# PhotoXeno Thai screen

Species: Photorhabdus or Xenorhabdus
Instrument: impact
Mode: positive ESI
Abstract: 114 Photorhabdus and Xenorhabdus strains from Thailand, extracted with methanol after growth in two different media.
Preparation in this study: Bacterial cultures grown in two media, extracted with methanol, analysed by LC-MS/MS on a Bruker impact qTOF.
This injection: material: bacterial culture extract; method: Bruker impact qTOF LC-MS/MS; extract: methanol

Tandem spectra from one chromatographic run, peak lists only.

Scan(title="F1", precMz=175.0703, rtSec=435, mz_array=np.array([103.0534,115.0538,116.0481,117.0550,128.0619,129.0701,130.0645,131.0708,132.0796,143.0717,144.0440,145.0470,155.0593,158.0596,159.0679,160.0703]), intensity_array=np.array([4,4,26,2,5,3,51,9,3,3,100,12,2,3,35,5]))

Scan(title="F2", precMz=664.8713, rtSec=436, mz_array=np.array([102.0662,133.0858,177.1130,187.1077,225.1234,243.1338,314.2074,329.1822,330.1858,342.2024,343.2055,344.1467,345.1502,346.1526,428.2503,473.2432,474.2463,586.3272,642.3799]), intensity_array=np.array([3,5,2,8,10,7,7,14,3,20,4,100,18,2,5,10,3,3,3]))

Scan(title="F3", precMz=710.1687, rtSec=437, mz_array=np.array([102.0665,117.0904,124.0799,131.0691,133.0854,134.0890,144.0765,146.0933,155.0987,166.0898,168.1072,175.0962,177.1121,188.1032,199.1248,210.1163,221.1387,232.1290,243.1510,265.1648,354.2748,481.3749]), intensity_array=np.array([25,12,41,8,100,9,14,29,31,17,16,8,59,14,26,11,34,9,22,18,14,19]))

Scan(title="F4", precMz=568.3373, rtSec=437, mz_array=np.array([102.0664,117.0903,124.0798,131.0693,133.0854,134.0885,144.0764,146.0933,155.0988,166.0901,168.1069,177.1123,178.1155,188.1027,190.1203,199.1256,210.1164,221.1384,232.1294,243.1512,265.1646,309.1908]), intensity_array=np.array([49,8,58,6,100,7,10,41,35,11,19,68,5,10,10,24,6,34,7,13,13,5]))

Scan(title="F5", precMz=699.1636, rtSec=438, mz_array=np.array([102.0661,117.0903,124.0800,133.0854,144.0758,146.0934,155.0993,166.0905,168.1069,177.1124,188.1030,190.1194,199.1250,210.1156,221.1388,232.1294,243.1517,265.1652,276.1569,287.1762,377.7933,378.2942]), intensity_array=np.array([34,14,37,100,15,35,25,19,20,61,15,8,31,9,33,15,16,21,9,9,15,11]))

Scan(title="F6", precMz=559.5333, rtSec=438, mz_array=np.array([102.0666,117.0897,124.0797,131.0698,133.0853,144.0758,146.0936,155.0986,166.0896,168.1067,177.1123,188.1032,190.1198,199.1250,210.1163,221.1381,232.1296,243.1507,265.1642,309.1879,556.3407,556.8421]), intensity_array=np.array([42,7,46,7,100,15,37,31,18,16,52,14,10,19,8,28,7,10,9,6,13,12]))

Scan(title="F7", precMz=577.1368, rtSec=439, mz_array=np.array([102.0663,117.0907,124.0799,131.0697,133.0854,134.0885,144.0773,146.0930,155.0985,166.0900,168.1067,177.1121,188.1035,190.1196,199.1253,210.1171,221.1385,232.1289,243.1511,254.1424,265.1653,309.1917]), intensity_array=np.array([45,5,54,6,100,5,10,37,32,10,18,65,10,8,25,6,29,5,13,5,15,5]))

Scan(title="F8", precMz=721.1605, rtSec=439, mz_array=np.array([102.0665,117.0903,124.0803,131.0696,133.0851,144.0768,146.0933,155.0988,166.0907,168.1068,175.0974,177.1124,188.1029,190.1205,199.1251,210.1161,221.1388,232.1286,243.1513,265.1632,287.1754,721.1583]), intensity_array=np.array([22,12,32,9,100,17,25,29,16,18,8,62,23,11,24,8,32,10,19,18,8,8]))

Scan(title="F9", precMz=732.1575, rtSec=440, mz_array=np.array([102.0661,117.0903,124.0792,131.0702,133.0853,134.0888,144.0766,146.0926,155.0983,166.0900,168.1062,175.0961,177.1126,188.1027,199.1249,210.1175,221.1386,232.1287,243.1517,265.1643,309.1919,501.2728]), intensity_array=np.array([23,9,27,6,100,6,16,20,18,12,14,5,51,9,22,11,28,9,12,14,7,5]))

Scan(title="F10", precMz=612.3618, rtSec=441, mz_array=np.array([102.0664,117.0900,124.0799,133.0853,134.0889,144.0765,146.0931,155.0984,166.0898,168.1068,177.1121,178.1148,188.1034,190.1199,199.1254,210.1160,221.1384,232.1297,243.1514,254.1428,265.1643,309.1907]), intensity_array=np.array([44,10,55,100,7,13,39,30,15,21,70,5,11,11,23,9,34,9,15,6,14,7]))

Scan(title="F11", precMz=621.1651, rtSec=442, mz_array=np.array([102.0664,117.0902,124.0799,131.0697,133.0853,134.0882,144.0764,146.0932,155.0986,166.0901,168.1069,175.0961,177.1122,188.1031,190.1199,199.1250,210.1162,221.1385,232.1295,243.1512,254.1426,265.1648]), intensity_array=np.array([42,8,52,7,100,7,15,36,30,18,18,5,61,14,10,22,9,32,8,15,7,15]))

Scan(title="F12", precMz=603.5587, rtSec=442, mz_array=np.array([102.0661,117.0902,124.0798,131.0704,133.0853,134.0883,144.0763,146.0933,155.0986,166.0902,168.1069,177.1122,188.1030,190.1197,199.1249,210.1159,221.1384,232.1295,243.1512,258.1454,265.1643,371.2292]), intensity_array=np.array([38,7,46,5,100,5,10,29,29,12,16,56,10,8,25,8,29,8,11,9,14,6]))

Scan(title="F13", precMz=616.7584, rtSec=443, mz_array=np.array([102.0664,117.0903,124.0799,131.0695,133.0853,144.0765,146.0934,155.0984,166.0903,168.1065,175.0961,177.1123,188.1029,190.1199,199.1251,210.1162,212.1329,221.1383,232.1294,243.1516,265.1645,309.1905]), intensity_array=np.array([42,9,52,7,100,13,39,32,13,18,5,65,11,10,26,8,5,31,7,13,15,6]))

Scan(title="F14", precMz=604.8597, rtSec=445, mz_array=np.array([102.0664,117.0908,124.0804,131.0705,133.0851,144.0766,146.0931,155.0987,166.0892,168.1071,177.1125,188.1031,190.1206,199.1251,210.1177,221.1384,232.1303,243.1510,254.1427,258.1451,265.1664,604.8663]), intensity_array=np.array([46,7,52,6,100,23,32,29,15,16,48,12,6,14,8,16,6,6,7,12,8,18]))

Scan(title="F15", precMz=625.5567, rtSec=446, mz_array=np.array([102.0664,117.0898,124.0798,133.0852,144.0760,146.0933,155.0985,166.0901,168.1066,177.1122,188.1025,190.1201,199.1259,210.1168,221.1382,225.1237,232.1299,243.1504,258.1435,265.1649,342.2021,473.2431]), intensity_array=np.array([36,8,50,100,14,30,33,15,14,54,12,10,19,9,29,7,9,16,10,14,20,8]))

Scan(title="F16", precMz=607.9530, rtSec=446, mz_array=np.array([102.0665,117.0901,124.0797,131.0686,133.0854,144.0760,146.0931,155.0983,166.0900,168.1070,177.1124,178.1154,188.1030,190.1199,199.1259,210.1159,221.1388,232.1288,243.1510,265.1656,604.8665,605.3688]), intensity_array=np.array([43,8,58,8,100,14,42,47,12,15,72,6,12,9,27,8,28,6,15,12,19,9]))

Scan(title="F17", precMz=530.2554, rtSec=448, mz_array=np.array([100.1110,102.0664,114.0913,124.0798,128.1061,129.1028,133.0854,144.0771,146.0929,155.0980,159.0918,166.0882,177.1121,199.1810,227.1754,241.1915,340.2591,354.2748,355.2772,368.2889,413.1818,481.3770]), intensity_array=np.array([100,49,10,46,12,13,59,8,11,8,12,7,19,12,16,15,12,28,9,8,8,8]))

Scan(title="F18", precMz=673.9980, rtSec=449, mz_array=np.array([102.0664,117.0905,124.0800,133.0852,144.0761,146.0933,155.0982,166.0899,168.1068,177.1122,188.1032,190.1204,199.1256,210.1164,221.1384,243.1507,253.1544,254.1421,265.1651,370.2336,578.3272,668.8832]), intensity_array=np.array([37,9,43,100,16,37,27,15,19,61,15,11,19,12,30,15,13,8,17,13,10,12]))

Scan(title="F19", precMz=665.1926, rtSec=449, mz_array=np.array([102.0663,117.0902,124.0798,131.0690,133.0854,144.0764,146.0930,155.0984,166.0903,168.1064,177.1122,188.1030,190.1199,199.1252,210.1160,221.1383,232.1294,243.1507,254.1422,265.1650,276.1562,309.1895]), intensity_array=np.array([38,14,37,9,100,16,33,24,18,15,61,15,9,24,12,28,10,13,10,13,5,6]))

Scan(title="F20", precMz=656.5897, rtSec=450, mz_array=np.array([102.0662,117.0903,124.0799,133.0855,144.0764,146.0933,155.0987,166.0898,168.1070,175.0958,177.1121,188.1034,190.1204,199.1252,210.1166,221.1382,232.1282,243.1510,254.1423,265.1642,367.1359,368.1404]), intensity_array=np.array([39,9,47,100,17,40,33,17,20,8,59,13,10,25,11,32,13,11,8,13,29,7]))

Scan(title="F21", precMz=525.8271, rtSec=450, mz_array=np.array([100.1109,102.0665,124.0799,129.1015,133.0853,144.0767,146.0931,155.0989,156.1013,166.0914,168.1074,177.1127,188.1017,190.1205,199.1245,210.1167,221.1375,254.1440,340.2589,354.2729,510.3889,525.8348]), intensity_array=np.array([18,84,66,10,100,30,53,24,9,22,18,43,10,9,11,8,12,8,15,10,12,10]))

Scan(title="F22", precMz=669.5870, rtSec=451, mz_array=np.array([102.0664,117.0900,124.0797,133.0853,144.0766,146.0932,155.0988,166.0905,168.1074,177.1124,188.1038,190.1198,199.1255,210.1170,221.1386,232.1298,243.1500,265.1645,329.1822,342.2021,343.2021,473.2433]), intensity_array=np.array([43,12,45,100,18,31,25,18,19,62,12,9,18,10,30,10,16,15,11,25,10,12]))

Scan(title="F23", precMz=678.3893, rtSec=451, mz_array=np.array([102.0664,117.0900,124.0800,133.0853,144.0761,146.0932,155.0983,166.0902,168.1075,177.1122,188.1028,190.1209,199.1254,210.1169,221.1382,232.1284,243.1512,253.1539,265.1646,370.2339,668.8800,678.3876]), intensity_array=np.array([29,13,48,100,21,29,24,18,18,71,15,10,18,13,30,12,15,10,10,9,10,10]))

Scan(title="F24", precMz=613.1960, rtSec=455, mz_array=np.array([102.0664,117.0906,124.0798,131.0699,133.0854,144.0762,146.0933,155.0988,166.0900,168.1067,173.0918,177.1124,188.1032,190.1200,199.1247,210.1160,221.1382,232.1304,243.1502,265.1648,272.1607,385.2445]), intensity_array=np.array([54,8,70,8,100,16,43,30,14,24,13,62,13,11,24,11,29,8,13,13,12,8]))

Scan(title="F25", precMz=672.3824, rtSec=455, mz_array=np.array([102.0664,111.0714,115.0748,117.0905,124.0799,133.0855,144.0766,146.0935,155.0983,166.0901,168.1075,177.1127,187.1082,188.1031,210.1157,221.1179,221.1387,225.1234,232.1294,254.1450,265.1440,329.1823]), intensity_array=np.array([62,6,8,8,40,100,42,30,10,34,7,38,7,23,17,7,12,10,13,7,6,7]))

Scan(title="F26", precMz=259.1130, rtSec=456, mz_array=np.array([95.0837,97.0641,100.0737,100.1101,101.9507,105.0704,108.9943,111.0779,113.0699,122.0949,127.0378,129.1032,130.0873,132.0819,134.9547,136.0732,152.9686,163.0532,165.1026,214.0656,217.1001,217.1385]), intensity_array=np.array([78,53,52,40,60,46,44,42,51,53,41,88,41,41,67,45,45,42,100,45,45,44]))

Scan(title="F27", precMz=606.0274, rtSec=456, mz_array=np.array([102.0666,117.0905,124.0800,133.0853,144.0763,146.0931,155.0984,166.0898,168.1066,175.0959,177.1124,188.1035,190.1192,199.1254,210.1163,212.1327,221.1386,232.1297,243.1516,265.1650,342.2029,455.2872]), intensity_array=np.array([45,6,55,100,15,37,31,19,21,6,62,12,15,22,12,6,27,15,12,11,8,7]))

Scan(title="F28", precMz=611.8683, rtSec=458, mz_array=np.array([102.0664,117.0901,124.0798,133.0851,134.0890,144.0763,146.0932,155.0982,166.0901,168.1067,173.0925,177.1121,188.1030,190.1207,199.1246,210.1164,221.1383,232.1298,243.1504,272.1605,329.1813,611.8738]), intensity_array=np.array([51,11,62,100,7,20,43,25,15,15,9,51,12,6,14,10,18,10,7,8,5,46]))

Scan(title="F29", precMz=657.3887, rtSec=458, mz_array=np.array([102.0664,117.0901,124.0798,131.0695,133.0853,144.0764,146.0934,155.0986,166.0899,168.1075,177.1122,188.1034,190.1196,199.1253,210.1165,221.1384,243.1510,265.1640,309.1909,329.1823,342.2020,455.2851]), intensity_array=np.array([43,9,49,8,100,17,36,31,18,17,58,15,11,22,11,35,14,14,7,10,16,11]))

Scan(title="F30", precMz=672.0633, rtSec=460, mz_array=np.array([102.0664,117.0901,124.0798,133.0852,144.0768,146.0935,155.0980,166.0896,168.1066,175.0959,177.1120,188.1031,190.1197,199.1253,210.1164,221.1381,232.1299,243.1506,254.1415,265.1644,340.2599,453.3435]), intensity_array=np.array([40,14,62,100,17,32,29,19,25,9,50,18,14,24,11,35,11,16,10,16,16,22]))

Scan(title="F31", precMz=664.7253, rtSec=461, mz_array=np.array([102.0663,117.0909,124.0795,129.1020,131.0697,133.0853,134.0892,144.0769,146.0933,155.0985,166.0899,168.1071,177.1116,187.1085,188.1042,199.1245,210.1174,221.1380,225.1238,243.1346,254.1424,342.2039]), intensity_array=np.array([69,14,70,8,9,100,9,33,32,17,22,14,50,15,19,7,8,9,14,9,6,13]))

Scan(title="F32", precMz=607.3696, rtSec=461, mz_array=np.array([102.0663,111.0717,113.0588,115.0741,117.0903,124.0798,131.0695,133.0852,134.0893,144.0761,146.0931,155.0985,166.0897,168.1066,177.1120,178.1152,188.1032,190.1197,199.1263,210.1168,221.1384,232.1281]), intensity_array=np.array([69,4,4,4,10,55,6,100,6,21,31,17,14,11,33,4,9,4,5,5,7,4]))

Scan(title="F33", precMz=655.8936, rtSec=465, mz_array=np.array([102.0665,117.0903,124.0798,131.0696,133.0854,134.0893,144.0767,146.0933,155.0983,166.0902,168.1067,177.1119,188.1035,190.1191,199.1252,210.1156,221.1379,232.1295,243.1517,254.1431,265.1639,342.2020]), intensity_array=np.array([48,15,55,8,100,5,17,39,22,15,17,57,12,10,11,9,19,8,7,6,7,5]))

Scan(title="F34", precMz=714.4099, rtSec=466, mz_array=np.array([102.0666,111.0719,117.0892,124.0797,133.0856,144.0764,146.0942,155.0984,166.0900,168.1068,177.1123,188.1024,199.1268,210.1165,221.1193,221.1382,232.1277,235.7923,253.1533,254.1422,279.8186,370.2348]), intensity_array=np.array([50,8,15,52,100,50,25,10,34,8,33,26,7,21,8,15,13,9,8,13,8,14]))

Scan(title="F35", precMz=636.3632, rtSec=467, mz_array=np.array([102.0662,113.0579,117.0902,120.0800,124.0797,131.0686,133.0853,134.0888,144.0762,146.0933,155.0981,166.0896,168.1069,177.1124,187.1088,188.1027,190.1196,199.1248,221.1180,221.1381,232.1285,301.1540]), intensity_array=np.array([71,7,10,9,71,6,100,7,29,30,22,17,11,42,5,11,7,9,8,9,6,6]))

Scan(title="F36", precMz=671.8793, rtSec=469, mz_array=np.array([102.0665,117.0907,124.0799,129.1017,133.0851,146.0938,155.0981,166.0904,168.1067,177.1122,187.1077,188.1040,221.1384,243.1516,328.2232,329.1820,356.2175,357.2211,428.2498,487.2582,488.2621,572.3275]), intensity_array=np.array([45,17,48,17,100,32,22,14,17,57,24,12,22,12,26,53,67,15,15,31,12,12]))

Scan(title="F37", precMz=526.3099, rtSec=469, mz_array=np.array([102.0662,120.0799,124.0800,129.1017,133.0852,144.0760,146.0934,147.1119,155.0983,166.0909,168.1068,177.1122,188.1025,199.1259,221.1386,294.1805,391.7174,392.2173,517.8068,522.3429,523.3403,526.3151]), intensity_array=np.array([25,4,23,17,36,6,14,11,7,4,6,16,6,5,5,6,6,4,4,5,4,100]))

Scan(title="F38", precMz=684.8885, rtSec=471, mz_array=np.array([102.0664,117.0904,124.0801,131.0698,133.0853,144.0766,146.0932,155.0985,166.0890,168.1065,177.1121,187.1081,188.1033,190.1204,199.1245,210.1156,221.1389,253.1546,265.1648,329.1815,345.1768,370.2350]), intensity_array=np.array([42,13,49,8,100,24,32,26,23,17,55,9,17,11,14,16,17,8,8,11,9,15]))

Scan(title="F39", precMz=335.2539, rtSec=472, mz_array=np.array([95.0831,100.1117,114.0893,129.0708,129.1004,130.0838,131.0854,147.1117,160.0794,168.0822,169.0860,170.0603,184.0755,185.0840,200.1069,201.1102,213.1623,259.0872,260.0912,283.1242,284.1286,291.1115]), intensity_array=np.array([8,5,5,7,15,5,5,6,5,19,7,21,6,13,100,16,5,11,6,9,4,5]))

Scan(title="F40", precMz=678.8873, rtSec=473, mz_array=np.array([102.0665,124.0798,133.0853,144.0762,146.0931,155.0987,166.0902,177.1120,187.1075,215.1390,221.1380,253.1541,271.1649,329.1819,330.1850,342.2382,370.2338,371.2363,428.2513,501.2731,614.3564,642.3806]), intensity_array=np.array([30,39,69,14,25,13,15,39,38,25,17,56,46,73,13,28,100,23,26,47,15,17]))

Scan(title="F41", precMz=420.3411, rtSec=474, mz_array=np.array([95.0843,109.1000,121.1005,123.1160,126.0913,144.0795,149.0228,371.8068,374.8145,380.8145,389.3270,389.8282,390.3321,393.8221,394.3244,402.8287,403.3302,411.3401,411.8422,412.3440,412.8436,420.3463]), intensity_array=np.array([6,6,3,2,5,2,2,4,6,3,25,16,5,4,4,8,4,100,52,15,4,5]))

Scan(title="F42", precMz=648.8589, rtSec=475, mz_array=np.array([102.0664,113.0591,117.0902,124.0800,131.0695,133.0854,134.0886,144.0762,146.0934,155.0982,166.0901,168.1068,175.0966,177.1123,188.1028,190.1205,199.1254,210.1164,221.1386,232.1295,243.1515,265.1647]), intensity_array=np.array([57,6,16,56,6,100,5,16,41,21,12,16,6,45,12,9,13,8,17,7,6,9]))

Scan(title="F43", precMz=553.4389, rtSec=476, mz_array=np.array([100.1108,102.0665,117.0903,124.0801,133.0853,134.0885,144.0767,146.0931,155.0985,156.1013,166.0899,168.1065,177.1119,188.1029,190.1199,199.1252,210.1163,221.1382,241.1911,368.2903,369.2937,495.3911]), intensity_array=np.array([64,60,12,75,100,7,13,36,24,6,12,16,44,9,7,10,6,15,13,55,15,12]))

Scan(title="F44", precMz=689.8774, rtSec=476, mz_array=np.array([102.0664,113.0583,117.0900,124.0800,131.0698,133.0852,134.0891,144.0761,146.0931,155.0988,166.0895,168.1069,177.1122,188.1034,190.1202,193.1125,199.1250,210.1164,221.1386,232.1298,243.1519,265.1644]), intensity_array=np.array([47,6,19,47,8,100,6,23,37,22,21,14,46,19,10,6,12,10,20,8,8,9]))

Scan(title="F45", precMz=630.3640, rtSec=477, mz_array=np.array([102.0662,111.0717,117.0901,124.0794,129.0999,131.0700,133.0853,144.0760,146.0931,155.0981,166.0905,168.1064,173.0918,177.1118,188.1026,190.1202,191.7676,199.1259,210.1163,221.1375,232.1288,254.1436]), intensity_array=np.array([63,5,9,50,5,5,100,22,27,13,19,17,7,33,9,5,5,7,8,9,8,5]))

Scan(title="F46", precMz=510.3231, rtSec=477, mz_array=np.array([100.1115,102.0665,124.0792,128.1066,129.1018,130.0856,131.0876,133.0847,146.0932,147.1123,148.1157,155.0990,177.1129,260.1970,314.2468,332.2589,333.2616,360.2537,459.3800,506.3588,507.3614,508.3653]), intensity_array=np.array([6,12,12,7,27,58,6,14,3,100,13,3,4,8,4,26,13,5,3,61,43,11]))

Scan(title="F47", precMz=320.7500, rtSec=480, mz_array=np.array([95.0842,97.0992,107.0853,109.1007,123.1156,129.0689,129.1016,130.0858,130.1050,147.1120,152.9464,175.0771,180.9868,245.0785,246.0808,258.1821,275.2097,276.2101,311.7495,312.2518,312.7067,320.7548]), intensity_array=np.array([14,4,4,8,3,4,41,9,6,11,5,3,6,100,12,5,15,7,8,7,3,16]))

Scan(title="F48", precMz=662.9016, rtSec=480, mz_array=np.array([102.0665,117.0901,124.0799,131.0692,133.0851,144.0763,146.0932,155.0986,166.0898,168.1068,177.1120,188.1022,190.1200,199.1254,210.1156,221.1383,232.1290,254.1419,265.1662,329.1811,342.2023,455.2877]), intensity_array=np.array([47,14,55,7,100,22,41,19,17,19,48,14,8,14,11,20,8,7,7,11,9,9]))

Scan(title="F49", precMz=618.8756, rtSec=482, mz_array=np.array([99.0793,102.0663,111.0714,113.0584,115.0742,117.0903,124.0797,131.0692,133.0852,134.0891,144.0766,146.0933,155.0991,166.0898,168.1068,177.1118,188.1032,190.1203,199.1247,210.1167,221.1387,232.1287]), intensity_array=np.array([5,69,6,4,4,13,69,9,100,6,19,36,17,13,11,36,10,6,6,5,8,6]))

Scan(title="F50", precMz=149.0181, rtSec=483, mz_array=np.array([95.0488,102.0445,103.0533,104.0516,105.0424,105.9159,111.0438,116.9884,117.0590,121.0293,122.0385,123.0891,130.0667,131.0475,131.0723,132.0435,132.0771,135.0910,136.0397,138.0287,139.9661]), intensity_array=np.array([4,4,100,5,27,5,4,7,7,54,6,3,5,9,5,5,3,2,4,5,4]))

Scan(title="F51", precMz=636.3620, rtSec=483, mz_array=np.array([99.0791,102.0663,117.0905,124.0798,131.0692,133.0852,134.0887,144.0766,146.0934,155.0983,166.0903,168.1071,177.1121,188.1035,190.1197,199.1255,210.1162,221.1379,232.1292,243.1511,254.1412,265.1648]), intensity_array=np.array([5,46,12,54,7,100,6,14,34,22,16,16,50,10,7,13,8,18,6,5,5,7]))

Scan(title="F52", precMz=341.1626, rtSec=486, mz_array=np.array([105.0689,106.0721,122.0959,129.0700,129.1014,130.0707,134.9555,136.0396,137.0226,138.0260,148.0749,148.1113,149.1151,188.1041,192.0660,193.0683,194.0806,205.1336,206.1382,220.0606,319.1549,319.6554]), intensity_array=np.array([41,4,15,5,4,5,3,2,100,10,7,48,4,3,19,3,7,34,4,8,9,4]))

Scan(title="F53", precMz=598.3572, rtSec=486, mz_array=np.array([99.0790,102.0663,117.0899,124.0799,131.0704,133.0853,134.0885,144.0762,146.0934,155.0985,166.0896,168.1070,177.1122,188.1031,190.1191,199.1251,210.1163,221.1385,254.1418,265.1644,589.3589,598.3627]), intensity_array=np.array([8,56,12,60,6,100,6,17,34,22,16,17,46,12,8,10,8,15,5,6,7,11]))

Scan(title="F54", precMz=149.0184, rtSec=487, mz_array=np.array([95.0485,100.9128,102.0438,103.0001,103.0530,104.0557,105.0539,111.0447,114.1151,115.0549,117.0567,123.0909,129.0474,131.0490,135.0937,149.0212]), intensity_array=np.array([12,5,9,3,100,22,5,5,4,7,12,6,6,32,6,6]))

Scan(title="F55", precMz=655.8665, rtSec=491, mz_array=np.array([102.0663,117.0901,124.0798,131.0696,133.0853,134.0891,144.0765,146.0929,155.0990,166.0902,168.1066,177.1121,188.1031,190.1201,199.1249,210.1164,221.1383,225.1235,254.1432,265.1644,314.2080,342.2023]), intensity_array=np.array([49,15,52,6,100,6,18,31,20,15,16,52,13,8,10,11,17,9,6,7,6,20]))

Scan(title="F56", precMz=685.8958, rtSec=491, mz_array=np.array([102.0664,117.0906,124.0800,133.0851,144.0764,146.0930,155.0980,166.0899,168.1071,177.1121,187.1077,188.1031,190.1194,199.1257,210.1161,221.1383,267.1708,285.1806,329.1824,384.2488,515.2903,517.3376]), intensity_array=np.array([48,18,54,100,25,38,19,24,16,49,12,18,13,12,13,20,23,14,26,28,13,17]))

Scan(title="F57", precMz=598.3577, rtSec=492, mz_array=np.array([99.0795,102.0663,117.0903,124.0797,131.0697,133.0852,144.0762,146.0934,155.0986,166.0899,168.1068,177.1122,188.1034,190.1203,199.1248,210.1160,221.1381,232.1299,243.1515,265.1642,589.3583,598.3625]), intensity_array=np.array([7,55,14,61,6,100,21,35,21,17,17,44,9,7,11,9,16,6,5,7,7,9]))

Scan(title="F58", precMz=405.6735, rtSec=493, mz_array=np.array([95.0850,100.1104,107.0848,109.1010,114.0898,116.9691,118.9830,120.0787,129.1018,130.0656,132.0651,141.1082,152.9453,203.0415,224.2359,266.2471,282.1458,314.6792,322.1793,331.1817,368.2800,386.2898]), intensity_array=np.array([41,75,31,45,99,26,27,26,50,63,100,21,29,23,20,33,33,20,25,35,20,31]))

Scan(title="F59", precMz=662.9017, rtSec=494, mz_array=np.array([102.0662,111.0719,113.0586,117.0896,124.0798,129.1009,131.0701,133.0851,144.0760,146.0935,155.0984,166.0896,168.1071,177.1125,187.1076,221.1368,239.1393,328.2222,329.1817,356.2176,428.2493,469.3019]), intensity_array=np.array([64,6,6,13,61,15,6,100,20,29,18,12,16,36,11,6,8,8,19,19,6,8]))

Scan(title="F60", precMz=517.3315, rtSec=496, mz_array=np.array([102.0663,120.0795,124.0800,129.1015,130.0863,133.0855,144.0768,146.0932,147.1131,155.0982,168.1070,177.1120,188.1027,199.1258,221.1377,294.1812,382.7374,383.2378,426.2543,508.3305,508.8302,517.3369]), intensity_array=np.array([18,6,17,17,4,27,2,11,10,6,3,12,2,3,3,6,6,2,3,4,2,100]))
